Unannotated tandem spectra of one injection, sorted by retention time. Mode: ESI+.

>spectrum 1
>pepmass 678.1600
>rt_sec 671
# M/Z | Abund %
117.096 | 47
175.137 | 31
233.179 | 21
380.248 | 28
389.254 | 35
409.269 | 32
409.769 | 17
438.291 | 41
438.792 | 16
447.295 | 48
467.311 | 37
496.332 | 26
496.834 | 19
505.338 | 49
525.354 | 27
554.373 | 20
563.376 | 40
621.421 | 33
674.704 | 100
674.951 | 89
675.203 | 67
675.453 | 34
//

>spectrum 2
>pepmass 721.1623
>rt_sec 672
# M/Z | Abund %
117.097 | 7
175.138 | 5
389.253 | 5
402.263 | 5
431.279 | 6
433.279 | 5
438.289 | 5
447.295 | 6
460.305 | 6
467.310 | 5
489.324 | 6
496.332 | 4
505.338 | 5
518.348 | 5
563.374 | 5
621.417 | 6
665.446 | 5
679.461 | 5
701.481 | 5
701.817 | 9
702.148 | 4
721.162 | 100
//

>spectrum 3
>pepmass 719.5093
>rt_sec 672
# M/Z | Abund %
117.096 | 41
175.138 | 38
380.250 | 28
389.252 | 34
409.267 | 39
431.285 | 38
433.279 | 33
438.291 | 33
447.293 | 35
460.302 | 34
467.312 | 28
489.323 | 32
496.331 | 33
505.337 | 36
563.383 | 32
621.418 | 34
665.445 | 29
679.461 | 34
716.154 | 65
716.490 | 100
716.822 | 60
717.159 | 29
//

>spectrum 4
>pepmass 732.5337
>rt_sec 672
# M/Z | Abund %
117.096 | 91
157.127 | 61
175.137 | 76
380.248 | 53
389.252 | 65
395.254 | 65
409.272 | 64
419.265 | 66
424.275 | 74
438.291 | 100
447.296 | 76
453.297 | 92
467.312 | 60
477.305 | 63
482.317 | 80
505.335 | 68
511.338 | 70
563.377 | 65
621.421 | 72
651.430 | 55
679.463 | 64
709.470 | 62
//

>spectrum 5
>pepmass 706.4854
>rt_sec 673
# M/Z | Abund %
117.096 | 8
380.252 | 8
389.255 | 9
409.271 | 10
438.292 | 11
447.296 | 12
467.312 | 11
496.333 | 10
505.336 | 8
525.356 | 7
563.378 | 9
621.420 | 9
679.459 | 10
686.805 | 46
687.139 | 46
687.474 | 26
687.809 | 11
702.821 | 8
703.228 | 9
703.479 | 11
703.730 | 8
706.486 | 100
//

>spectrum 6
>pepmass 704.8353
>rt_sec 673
# M/Z | Abund %
117.096 | 4
389.251 | 4
409.272 | 6
438.292 | 6
447.294 | 6
467.310 | 6
496.332 | 5
505.336 | 6
563.380 | 5
621.421 | 5
679.464 | 6
686.806 | 18
687.139 | 18
687.474 | 7
701.480 | 67
701.815 | 100
702.149 | 64
702.484 | 32
702.819 | 13
702.978 | 6
703.152 | 5
703.228 | 9
//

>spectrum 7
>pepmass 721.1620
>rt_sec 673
# M/Z | Abund %
117.097 | 7
373.242 | 3
375.237 | 4
389.254 | 5
402.261 | 5
409.271 | 5
431.283 | 6
433.280 | 5
438.291 | 5
447.295 | 5
460.304 | 6
467.311 | 5
489.323 | 5
491.320 | 4
496.330 | 4
505.337 | 5
518.346 | 5
563.378 | 4
621.421 | 5
665.446 | 4
679.461 | 4
721.162 | 100
//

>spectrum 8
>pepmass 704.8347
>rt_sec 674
# M/Z | Abund %
117.096 | 8
389.254 | 6
409.270 | 9
438.292 | 8
447.296 | 10
467.313 | 8
496.332 | 9
505.338 | 10
525.349 | 7
563.379 | 7
621.421 | 9
679.464 | 8
686.805 | 22
687.138 | 17
687.473 | 9
701.480 | 62
701.816 | 100
702.150 | 64
702.484 | 32
702.818 | 12
702.978 | 8
703.226 | 11
//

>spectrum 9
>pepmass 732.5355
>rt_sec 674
# M/Z | Abund %
117.096 | 100
175.138 | 68
389.251 | 62
395.253 | 64
409.271 | 67
419.264 | 64
424.275 | 85
438.292 | 84
447.297 | 64
453.296 | 94
467.312 | 69
482.318 | 87
496.332 | 60
505.336 | 63
511.338 | 70
525.353 | 57
540.359 | 66
621.421 | 63
651.431 | 57
679.462 | 73
706.487 | 71
709.469 | 64
//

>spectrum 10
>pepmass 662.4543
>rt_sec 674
# M/Z | Abund %
87.050 | 58
117.098 | 87
175.136 | 74
377.219 | 55
389.252 | 65
409.267 | 51
421.248 | 45
439.281 | 56
461.297 | 69
467.314 | 61
475.310 | 54
490.321 | 52
504.329 | 50
526.346 | 48
562.374 | 45
563.371 | 60
621.421 | 51
637.413 | 45
659.450 | 88
659.940 | 53
660.189 | 100
660.442 | 92
//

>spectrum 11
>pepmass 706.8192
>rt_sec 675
# M/Z | Abund %
117.096 | 10
186.129 | 7
380.249 | 11
389.252 | 14
409.271 | 17
438.289 | 14
438.793 | 8
447.295 | 15
467.313 | 12
467.816 | 7
496.332 | 12
505.337 | 10
525.353 | 11
554.375 | 9
563.378 | 11
621.419 | 12
679.461 | 12
686.806 | 37
687.140 | 41
687.475 | 24
687.810 | 8
706.822 | 100
//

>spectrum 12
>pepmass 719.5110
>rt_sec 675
# M/Z | Abund %
117.096 | 100
157.127 | 50
175.137 | 69
375.238 | 52
389.254 | 68
402.261 | 54
409.269 | 50
431.283 | 66
433.280 | 81
438.292 | 71
447.295 | 81
460.303 | 69
467.312 | 76
489.325 | 73
491.322 | 67
496.332 | 58
505.339 | 71
518.348 | 63
607.402 | 56
621.420 | 72
665.446 | 63
679.463 | 89
//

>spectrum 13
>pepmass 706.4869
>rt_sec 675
# M/Z | Abund %
117.096 | 6
186.128 | 4
380.249 | 7
389.254 | 9
409.271 | 9
409.771 | 5
438.292 | 10
438.794 | 6
447.295 | 11
467.313 | 9
496.332 | 7
505.337 | 7
525.353 | 6
554.373 | 4
563.379 | 7
621.420 | 8
679.463 | 8
686.806 | 15
687.139 | 12
687.476 | 9
703.228 | 4
706.487 | 100
//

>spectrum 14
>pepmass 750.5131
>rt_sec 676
# M/Z | Abund %
99.086 | 4
117.096 | 6
175.138 | 5
389.254 | 5
409.271 | 5
417.272 | 4
438.290 | 6
446.288 | 6
447.294 | 6
467.312 | 4
475.308 | 4
496.331 | 4
504.334 | 6
505.335 | 6
525.356 | 4
533.350 | 5
563.378 | 5
621.422 | 6
679.463 | 6
695.455 | 4
737.505 | 6
750.514 | 100
//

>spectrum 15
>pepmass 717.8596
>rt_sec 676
# M/Z | Abund %
117.096 | 78
175.139 | 67
380.250 | 58
389.256 | 67
402.263 | 73
409.269 | 80
431.282 | 90
433.278 | 69
438.290 | 100
447.294 | 78
460.305 | 96
467.310 | 71
489.325 | 93
491.323 | 65
496.334 | 74
505.339 | 75
518.346 | 68
525.352 | 55
563.378 | 67
621.421 | 65
665.447 | 76
679.461 | 82
//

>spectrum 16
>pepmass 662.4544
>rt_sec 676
# M/Z | Abund %
87.051 | 58
99.085 | 65
117.097 | 85
133.091 | 83
157.128 | 79
175.137 | 100
409.270 | 75
483.310 | 58
490.318 | 79
496.332 | 92
496.834 | 67
504.323 | 65
534.339 | 65
563.378 | 67
584.390 | 66
621.422 | 88
659.205 | 80
659.440 | 65
659.685 | 71
659.951 | 75
660.192 | 84
660.439 | 69
//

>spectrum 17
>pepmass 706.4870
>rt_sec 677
# M/Z | Abund %
117.096 | 6
175.138 | 4
380.249 | 5
389.253 | 6
409.270 | 9
409.773 | 4
438.291 | 8
438.794 | 4
447.294 | 9
467.311 | 10
467.815 | 5
496.335 | 8
496.834 | 4
505.336 | 7
525.353 | 6
563.379 | 7
621.420 | 8
679.461 | 8
680.466 | 4
686.807 | 8
687.139 | 8
706.488 | 100
//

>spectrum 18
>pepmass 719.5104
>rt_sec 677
# M/Z | Abund %
117.096 | 100
175.138 | 78
389.254 | 58
402.262 | 55
409.270 | 61
431.282 | 68
433.280 | 67
438.291 | 78
447.296 | 99
460.304 | 82
467.310 | 72
489.325 | 71
491.321 | 74
496.333 | 56
505.336 | 70
518.345 | 54
549.362 | 58
563.379 | 63
607.407 | 60
621.420 | 84
665.445 | 73
679.462 | 61
//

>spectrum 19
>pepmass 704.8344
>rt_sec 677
# M/Z | Abund %
117.096 | 44
175.138 | 39
380.250 | 38
389.254 | 61
409.271 | 51
438.291 | 69
438.793 | 31
447.296 | 73
467.312 | 59
467.814 | 31
496.331 | 56
505.336 | 63
525.354 | 47
554.374 | 32
563.379 | 54
621.420 | 59
679.462 | 69
686.805 | 39
687.141 | 36
701.481 | 69
701.816 | 100
702.149 | 62
//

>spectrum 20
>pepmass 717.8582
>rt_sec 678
# M/Z | Abund %
117.097 | 83
175.138 | 60
380.249 | 51
389.252 | 56
402.265 | 75
409.271 | 66
431.283 | 85
433.279 | 80
438.293 | 85
447.294 | 88
460.304 | 100
467.312 | 75
489.325 | 68
491.321 | 58
496.333 | 51
505.337 | 69
518.345 | 67
549.365 | 52
563.376 | 62
621.419 | 62
665.447 | 64
679.463 | 73
//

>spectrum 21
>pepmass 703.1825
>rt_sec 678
# M/Z | Abund %
117.097 | 58
175.138 | 46
351.230 | 34
380.249 | 58
389.254 | 74
409.271 | 78
409.772 | 34
438.292 | 97
438.793 | 42
447.296 | 100
467.313 | 90
467.815 | 50
496.332 | 72
505.337 | 79
525.354 | 59
525.856 | 34
554.375 | 43
563.378 | 72
621.420 | 75
679.462 | 91
680.466 | 33
701.481 | 85
//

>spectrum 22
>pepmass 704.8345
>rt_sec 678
# M/Z | Abund %
117.096 | 65
175.137 | 53
380.249 | 51
389.254 | 66
409.270 | 69
409.771 | 36
438.290 | 86
447.294 | 100
467.313 | 83
467.812 | 41
496.332 | 68
496.835 | 38
505.337 | 89
525.354 | 51
554.372 | 42
563.379 | 83
621.420 | 87
679.462 | 88
680.464 | 35
701.481 | 40
701.815 | 71
702.150 | 38
//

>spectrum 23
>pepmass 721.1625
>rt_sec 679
# M/Z | Abund %
117.096 | 4
375.238 | 3
389.253 | 3
402.261 | 3
409.271 | 4
431.282 | 4
433.280 | 4
438.291 | 4
447.296 | 4
460.304 | 5
467.312 | 4
489.324 | 4
491.319 | 3
496.331 | 4
505.337 | 3
518.346 | 4
547.364 | 3
563.378 | 3
621.420 | 4
665.444 | 3
679.462 | 4
721.162 | 100
//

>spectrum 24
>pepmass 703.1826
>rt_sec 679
# M/Z | Abund %
117.096 | 62
175.137 | 50
380.248 | 69
389.253 | 74
409.270 | 97
409.773 | 38
438.290 | 97
438.792 | 51
447.294 | 100
467.312 | 83
467.813 | 48
496.333 | 77
496.833 | 36
505.336 | 86
525.352 | 59
525.855 | 34
554.374 | 36
563.378 | 78
621.420 | 82
679.462 | 83
700.217 | 33
701.480 | 50
//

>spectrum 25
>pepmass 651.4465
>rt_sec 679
# M/Z | Abund %
117.097 | 60
133.091 | 82
175.140 | 70
403.253 | 64
424.278 | 60
438.796 | 57
439.279 | 69
461.292 | 69
475.307 | 100
476.303 | 77
482.317 | 72
490.313 | 72
497.324 | 59
504.331 | 90
519.332 | 61
535.349 | 60
570.378 | 62
648.440 | 84
649.178 | 97
649.423 | 78
649.944 | 59
651.441 | 60
//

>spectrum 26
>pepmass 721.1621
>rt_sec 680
# M/Z | Abund %
117.096 | 4
380.250 | 3
389.253 | 3
402.262 | 4
409.271 | 4
431.282 | 5
433.279 | 4
438.291 | 5
447.294 | 5
460.304 | 5
467.312 | 4
489.323 | 5
496.334 | 4
505.338 | 4
518.344 | 4
547.366 | 3
549.360 | 3
563.378 | 3
621.418 | 3
665.444 | 3
679.461 | 4
721.163 | 100
//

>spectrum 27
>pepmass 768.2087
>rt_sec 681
# M/Z | Abund %
117.097 | 100
157.127 | 50
175.138 | 69
233.179 | 52
388.246 | 50
389.252 | 49
417.267 | 59
446.289 | 68
447.295 | 61
475.309 | 62
496.332 | 56
504.329 | 48
505.336 | 59
533.348 | 56
563.379 | 52
621.423 | 48
679.455 | 61
720.826 | 55
721.163 | 53
764.849 | 65
765.188 | 75
765.523 | 72
//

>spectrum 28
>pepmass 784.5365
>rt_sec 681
# M/Z | Abund %
99.085 | 4
117.097 | 5
175.137 | 4
389.254 | 4
391.232 | 3
409.271 | 4
410.262 | 4
438.290 | 5
439.284 | 4
447.297 | 4
467.311 | 4
468.302 | 4
496.331 | 4
497.322 | 5
505.338 | 4
526.348 | 5
555.365 | 4
563.379 | 3
679.457 | 3
737.500 | 4
739.485 | 4
784.537 | 100
//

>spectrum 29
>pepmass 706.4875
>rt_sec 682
# M/Z | Abund %
117.097 | 5
175.138 | 3
351.228 | 3
380.249 | 4
389.253 | 6
409.271 | 7
409.772 | 3
438.291 | 8
438.793 | 4
447.295 | 7
467.312 | 7
467.814 | 4
496.332 | 6
496.836 | 4
505.337 | 6
525.354 | 5
525.856 | 3
554.376 | 4
563.378 | 6
621.420 | 6
679.461 | 7
706.488 | 100
//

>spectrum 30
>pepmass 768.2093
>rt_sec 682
# M/Z | Abund %
99.086 | 55
117.097 | 100
157.128 | 55
175.138 | 90
186.129 | 58
233.181 | 61
417.271 | 71
447.292 | 77
467.313 | 69
475.312 | 66
496.331 | 58
505.338 | 78
533.348 | 67
563.378 | 56
621.420 | 73
679.465 | 58
695.453 | 63
720.826 | 69
721.164 | 70
737.505 | 66
753.497 | 62
765.184 | 68
//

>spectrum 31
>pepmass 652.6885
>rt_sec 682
# M/Z | Abund %
117.097 | 5
133.093 | 4
175.136 | 4
226.956 | 4
375.237 | 3
388.241 | 3
409.269 | 5
431.287 | 4
433.286 | 3
438.294 | 7
447.300 | 3
467.315 | 4
475.310 | 3
489.321 | 4
496.330 | 3
505.324 | 4
518.350 | 4
525.352 | 4
563.364 | 3
576.385 | 3
583.388 | 3
652.689 | 100
//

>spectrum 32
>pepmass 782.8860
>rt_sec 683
# M/Z | Abund %
117.096 | 100
157.127 | 46
175.139 | 90
389.254 | 48
391.233 | 45
410.258 | 47
438.292 | 43
439.283 | 59
447.295 | 50
467.312 | 58
468.301 | 56
496.328 | 42
497.324 | 49
497.827 | 38
505.338 | 45
526.343 | 61
584.390 | 41
621.418 | 60
679.462 | 59
681.445 | 41
706.155 | 40
737.503 | 41
//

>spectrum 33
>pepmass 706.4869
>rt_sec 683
# M/Z | Abund %
117.096 | 5
175.138 | 3
313.203 | 3
380.249 | 4
389.254 | 6
409.270 | 6
409.771 | 3
438.291 | 7
438.793 | 4
447.295 | 7
467.312 | 8
467.813 | 4
496.333 | 6
496.834 | 4
505.337 | 6
525.353 | 5
554.374 | 4
563.378 | 5
621.420 | 6
679.461 | 7
680.466 | 3
706.487 | 100
//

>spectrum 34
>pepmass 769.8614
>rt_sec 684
# M/Z | Abund %
117.096 | 4
175.138 | 4
388.246 | 3
405.248 | 3
409.272 | 3
417.268 | 3
438.293 | 4
446.289 | 4
447.295 | 4
463.289 | 3
467.310 | 3
475.308 | 5
504.328 | 4
505.336 | 3
533.350 | 4
562.372 | 3
563.381 | 3
591.394 | 3
621.421 | 3
679.460 | 3
737.502 | 3
769.861 | 100
//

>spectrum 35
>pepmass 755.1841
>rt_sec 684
# M/Z | Abund %
117.096 | 4
175.137 | 4
380.249 | 3
395.255 | 4
409.267 | 4
424.276 | 5
424.776 | 4
438.291 | 5
447.298 | 5
453.298 | 6
467.312 | 4
482.319 | 5
496.332 | 4
505.336 | 4
511.336 | 4
540.359 | 4
706.153 | 6
706.488 | 10
706.822 | 6
709.474 | 4
737.501 | 4
755.186 | 100
//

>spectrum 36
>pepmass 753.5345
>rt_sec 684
# M/Z | Abund %
117.097 | 64
175.138 | 53
395.253 | 45
409.271 | 36
424.278 | 41
438.290 | 46
447.295 | 49
453.296 | 49
467.315 | 54
482.318 | 48
496.330 | 41
511.337 | 48
621.418 | 36
679.462 | 41
706.157 | 72
706.487 | 100
706.819 | 53
709.472 | 38
737.501 | 50
750.184 | 53
750.513 | 99
750.849 | 52
//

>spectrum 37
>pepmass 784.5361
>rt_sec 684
# M/Z | Abund %
99.086 | 4
117.096 | 6
175.137 | 4
186.129 | 3
381.239 | 3
389.256 | 3
409.270 | 4
410.260 | 4
438.289 | 5
439.282 | 5
447.296 | 5
467.314 | 5
468.306 | 5
496.335 | 5
497.325 | 6
505.338 | 4
525.352 | 4
526.346 | 3
555.364 | 4
679.464 | 4
706.488 | 4
784.536 | 100
//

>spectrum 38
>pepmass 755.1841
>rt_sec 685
# M/Z | Abund %
117.097 | 5
389.255 | 3
395.254 | 3
409.268 | 4
419.264 | 4
424.276 | 4
438.290 | 5
447.298 | 4
453.296 | 6
467.310 | 5
482.316 | 7
496.333 | 4
511.339 | 5
563.382 | 4
621.422 | 4
679.458 | 4
706.154 | 5
706.489 | 8
706.823 | 4
709.472 | 4
737.505 | 4
755.185 | 100
//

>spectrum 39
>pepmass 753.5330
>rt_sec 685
# M/Z | Abund %
117.096 | 47
157.127 | 41
175.138 | 60
366.233 | 39
395.253 | 43
409.271 | 42
438.289 | 50
447.295 | 44
453.296 | 44
467.312 | 61
477.305 | 38
482.316 | 39
496.334 | 42
511.337 | 47
621.419 | 50
679.459 | 42
706.151 | 69
706.490 | 100
706.819 | 50
737.501 | 49
750.185 | 40
750.511 | 61
//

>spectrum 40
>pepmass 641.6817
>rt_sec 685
# M/Z | Abund %
117.097 | 5
175.139 | 3
373.246 | 3
389.246 | 3
409.272 | 5
409.774 | 4
410.256 | 3
431.285 | 4
438.287 | 5
447.294 | 3
467.308 | 4
482.317 | 3
496.323 | 3
505.328 | 3
518.345 | 5
518.843 | 3
519.341 | 3
540.364 | 4
554.375 | 5
583.393 | 3
621.416 | 3
641.681 | 100
//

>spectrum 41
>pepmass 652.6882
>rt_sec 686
# M/Z | Abund %
117.096 | 6
133.092 | 5
175.138 | 6
177.119 | 4
380.247 | 4
393.213 | 4
409.273 | 5
438.294 | 4
447.294 | 6
467.311 | 7
496.334 | 8
511.334 | 5
525.352 | 4
525.858 | 5
547.373 | 4
554.374 | 4
585.375 | 5
585.882 | 4
612.410 | 4
621.417 | 4
649.425 | 5
652.688 | 100
//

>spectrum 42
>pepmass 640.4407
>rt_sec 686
# M/Z | Abund %
117.098 | 49
133.091 | 62
389.252 | 100
403.252 | 46
409.266 | 54
431.283 | 51
433.278 | 57
438.289 | 69
447.284 | 75
453.294 | 59
467.308 | 78
467.818 | 45
504.329 | 50
505.321 | 54
519.337 | 52
534.342 | 49
554.376 | 68
563.365 | 56
621.419 | 58
637.428 | 46
638.101 | 46
638.438 | 52
//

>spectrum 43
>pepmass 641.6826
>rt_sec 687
# M/Z | Abund %
87.050 | 3
117.096 | 3
389.241 | 3
409.268 | 7
409.771 | 3
418.259 | 4
431.275 | 4
438.291 | 4
438.788 | 4
447.288 | 3
460.302 | 4
496.334 | 5
496.836 | 3
505.327 | 3
525.352 | 7
554.373 | 3
563.365 | 3
583.392 | 3
621.407 | 4
638.433 | 3
639.394 | 4
641.683 | 100
//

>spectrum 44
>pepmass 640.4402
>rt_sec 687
# M/Z | Abund %
117.098 | 54
389.252 | 63
409.266 | 41
410.261 | 49
431.275 | 40
438.291 | 100
447.293 | 49
460.304 | 53
461.303 | 53
467.313 | 96
467.818 | 39
482.319 | 43
491.324 | 40
496.333 | 61
534.345 | 71
554.379 | 50
554.878 | 42
563.376 | 50
592.380 | 45
621.412 | 63
637.430 | 41
638.422 | 44
//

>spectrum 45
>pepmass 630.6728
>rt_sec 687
# M/Z | Abund %
117.098 | 5
157.130 | 3
158.969 | 4
226.956 | 6
380.752 | 3
389.255 | 3
409.268 | 4
431.277 | 3
438.289 | 6
453.305 | 3
460.305 | 5
468.312 | 4
482.318 | 3
489.328 | 4
496.329 | 3
512.329 | 3
554.373 | 5
563.371 | 3
584.909 | 3
599.391 | 3
628.756 | 3
630.674 | 100
//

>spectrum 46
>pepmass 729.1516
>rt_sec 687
# M/Z | Abund %
117.097 | 2
389.254 | 2
467.312 | 2
706.154 | 94
706.488 | 98
706.822 | 59
707.158 | 35
707.492 | 17
707.823 | 5
708.158 | 2
725.501 | 66
725.741 | 4
725.834 | 100
725.989 | 3
726.052 | 2
726.170 | 76
726.505 | 36
726.837 | 15
727.169 | 5
727.477 | 5
//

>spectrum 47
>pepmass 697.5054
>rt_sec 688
# M/Z | Abund %
117.096 | 76
157.128 | 44
175.137 | 62
233.180 | 39
380.249 | 55
389.255 | 70
409.272 | 100
438.293 | 79
447.297 | 66
467.311 | 71
467.815 | 35
496.333 | 56
505.337 | 70
525.353 | 34
554.377 | 37
563.379 | 40
621.418 | 51
678.205 | 32
679.464 | 43
695.235 | 36
695.480 | 43
695.728 | 40
//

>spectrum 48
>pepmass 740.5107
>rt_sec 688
# M/Z | Abund %
99.086 | 4
117.096 | 7
175.138 | 4
389.253 | 4
402.262 | 4
431.285 | 5
433.279 | 4
438.292 | 6
447.294 | 5
460.305 | 5
467.311 | 7
489.321 | 6
496.333 | 4
505.337 | 5
518.345 | 5
563.380 | 4
607.406 | 4
720.827 | 6
721.162 | 12
721.494 | 5
737.503 | 6
740.510 | 100
//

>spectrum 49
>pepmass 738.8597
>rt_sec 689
# M/Z | Abund %
117.096 | 40
157.129 | 28
175.138 | 34
389.252 | 27
431.283 | 28
433.280 | 31
438.293 | 42
447.294 | 30
460.303 | 32
467.315 | 33
489.323 | 30
505.336 | 30
518.347 | 25
549.362 | 26
563.378 | 25
607.405 | 24
720.833 | 55
721.164 | 34
735.502 | 77
735.837 | 100
736.172 | 61
736.507 | 51
//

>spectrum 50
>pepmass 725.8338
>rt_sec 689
# M/Z | Abund %
117.097 | 6
380.249 | 5
389.254 | 6
409.270 | 8
438.292 | 10
447.295 | 8
467.313 | 8
467.815 | 5
496.334 | 8
505.335 | 6
525.353 | 6
563.380 | 6
621.420 | 6
679.460 | 7
706.153 | 57
706.486 | 62
706.821 | 36
707.155 | 17
707.488 | 7
722.170 | 9
722.492 | 8
725.836 | 100
//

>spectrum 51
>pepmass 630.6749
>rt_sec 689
# M/Z | Abund %
158.967 | 5
226.955 | 9
344.221 | 3
351.229 | 4
367.223 | 3
380.251 | 3
388.245 | 3
409.272 | 5
431.281 | 4
438.290 | 5
447.296 | 4
460.303 | 3
467.315 | 4
482.314 | 3
483.308 | 3
505.334 | 3
512.324 | 3
525.352 | 3
547.363 | 3
547.869 | 3
612.422 | 3
630.675 | 100
//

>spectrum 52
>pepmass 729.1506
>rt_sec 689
# M/Z | Abund %
706.153 | 46
706.488 | 55
706.822 | 35
707.159 | 15
707.491 | 8
707.824 | 3
725.500 | 62
725.836 | 100
725.985 | 3
726.170 | 70
726.505 | 38
726.839 | 13
727.175 | 6
727.488 | 4
//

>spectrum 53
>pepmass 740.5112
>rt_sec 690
# M/Z | Abund %
117.096 | 6
402.263 | 4
409.271 | 5
431.283 | 5
433.281 | 4
438.296 | 5
447.299 | 4
460.305 | 5
467.311 | 5
489.327 | 5
496.333 | 4
505.338 | 4
518.345 | 4
563.378 | 4
621.420 | 5
665.447 | 4
679.462 | 4
720.830 | 4
721.158 | 4
723.489 | 4
737.505 | 6
740.512 | 100
//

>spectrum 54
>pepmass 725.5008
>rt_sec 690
# M/Z | Abund %
117.096 | 7
175.138 | 6
380.251 | 9
389.254 | 8
409.270 | 11
438.292 | 11
447.298 | 10
467.314 | 11
496.335 | 10
505.338 | 9
525.355 | 7
621.419 | 7
679.458 | 9
706.153 | 38
706.487 | 34
706.823 | 23
707.158 | 10
721.832 | 19
722.168 | 10
722.232 | 6
722.490 | 7
725.500 | 100
//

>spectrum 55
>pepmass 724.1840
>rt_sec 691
# M/Z | Abund %
117.096 | 7
175.138 | 7
389.255 | 7
409.270 | 9
438.292 | 7
447.297 | 9
467.311 | 12
496.333 | 9
525.353 | 7
563.382 | 7
621.420 | 8
679.462 | 7
706.153 | 30
706.489 | 25
706.826 | 11
720.830 | 70
721.164 | 100
721.498 | 64
721.834 | 30
722.170 | 13
722.230 | 6
722.493 | 8
//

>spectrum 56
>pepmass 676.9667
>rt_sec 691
# M/Z | Abund %
117.095 | 34
175.139 | 32
380.251 | 36
402.264 | 33
410.263 | 33
439.290 | 31
467.315 | 39
489.324 | 53
490.314 | 38
497.322 | 31
505.334 | 35
526.347 | 43
547.367 | 35
554.374 | 35
563.378 | 36
584.387 | 54
584.891 | 39
674.450 | 79
674.699 | 100
674.954 | 84
675.451 | 67
676.966 | 37
//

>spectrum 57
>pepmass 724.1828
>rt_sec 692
# M/Z | Abund %
117.096 | 10
175.139 | 9
389.254 | 13
409.271 | 13
438.290 | 16
447.296 | 18
467.313 | 16
496.333 | 12
505.338 | 13
525.354 | 9
563.380 | 12
621.424 | 11
679.461 | 14
706.152 | 32
706.486 | 29
706.822 | 12
720.828 | 66
721.163 | 100
721.497 | 64
721.831 | 28
722.167 | 13
722.493 | 10
//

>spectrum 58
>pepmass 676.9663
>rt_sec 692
# M/Z | Abund %
175.136 | 45
381.239 | 46
410.262 | 75
447.292 | 75
467.313 | 45
468.299 | 50
475.303 | 42
490.319 | 41
496.331 | 54
497.323 | 45
504.331 | 47
525.355 | 59
526.345 | 42
533.345 | 41
541.360 | 44
547.365 | 44
555.372 | 50
674.453 | 53
674.703 | 93
674.952 | 100
675.206 | 48
675.453 | 64
//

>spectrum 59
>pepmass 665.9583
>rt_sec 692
# M/Z | Abund %
158.971 | 25
226.957 | 35
380.243 | 25
409.269 | 31
424.272 | 26
438.290 | 35
446.284 | 23
447.295 | 28
467.310 | 24
496.331 | 29
525.354 | 31
533.350 | 25
554.379 | 24
562.378 | 23
583.398 | 23
621.423 | 27
663.443 | 84
663.692 | 85
663.943 | 100
664.194 | 36
664.450 | 30
665.954 | 69
//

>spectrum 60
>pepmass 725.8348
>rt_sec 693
# M/Z | Abund %
117.096 | 5
175.138 | 4
380.250 | 6
389.253 | 6
409.271 | 9
438.292 | 10
438.793 | 5
447.295 | 8
467.313 | 9
467.815 | 5
496.333 | 8
496.834 | 4
505.337 | 6
525.355 | 7
554.376 | 5
563.380 | 6
621.420 | 6
679.463 | 7
706.154 | 12
706.487 | 10
706.824 | 6
725.835 | 100
//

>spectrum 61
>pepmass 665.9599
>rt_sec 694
# M/Z | Abund %
115.080 | 36
117.096 | 38
133.091 | 32
175.138 | 34
186.130 | 31
226.956 | 75
389.251 | 37
439.282 | 32
467.315 | 31
504.327 | 31
526.345 | 34
554.376 | 47
555.372 | 35
562.369 | 37
583.400 | 35
621.413 | 31
663.442 | 73
663.689 | 95
663.943 | 67
664.194 | 40
664.456 | 39
665.960 | 100
//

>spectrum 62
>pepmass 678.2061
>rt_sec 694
# M/Z | Abund %
117.097 | 4
157.127 | 5
175.138 | 4
177.118 | 5
409.272 | 4
417.267 | 4
431.283 | 6
438.294 | 6
447.295 | 4
467.310 | 4
505.328 | 5
518.345 | 4
519.342 | 4
526.338 | 5
554.372 | 6
555.366 | 6
563.370 | 5
592.379 | 5
613.411 | 4
674.694 | 4
674.952 | 4
678.205 | 100
//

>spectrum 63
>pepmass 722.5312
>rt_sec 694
# M/Z | Abund %
117.097 | 46
175.137 | 33
186.129 | 30
351.230 | 28
380.250 | 49
389.255 | 52
409.271 | 66
409.771 | 28
438.291 | 75
438.795 | 35
447.295 | 62
467.313 | 59
467.814 | 30
496.332 | 64
496.836 | 30
505.338 | 48
525.354 | 43
554.375 | 42
563.381 | 43
621.421 | 61
679.463 | 57
720.830 | 100
//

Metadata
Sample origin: Mus musculus
Mass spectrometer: impact
Preparation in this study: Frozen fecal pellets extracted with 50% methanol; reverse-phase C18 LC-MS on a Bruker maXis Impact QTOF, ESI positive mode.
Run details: latitude and longitude as deposited: 32.84 N, 117.26 W; infection phase: post; extract: 50% methanol; health: Chagas disease (infected); time: day 21 post-infection; material: feces; method: LC-MS C18 positive ESI, maXis Impact; treatment: Trypanosoma cruzi infection (CL+Luc)
Tags: Chagas, fecal, Trypanosoma cruzi
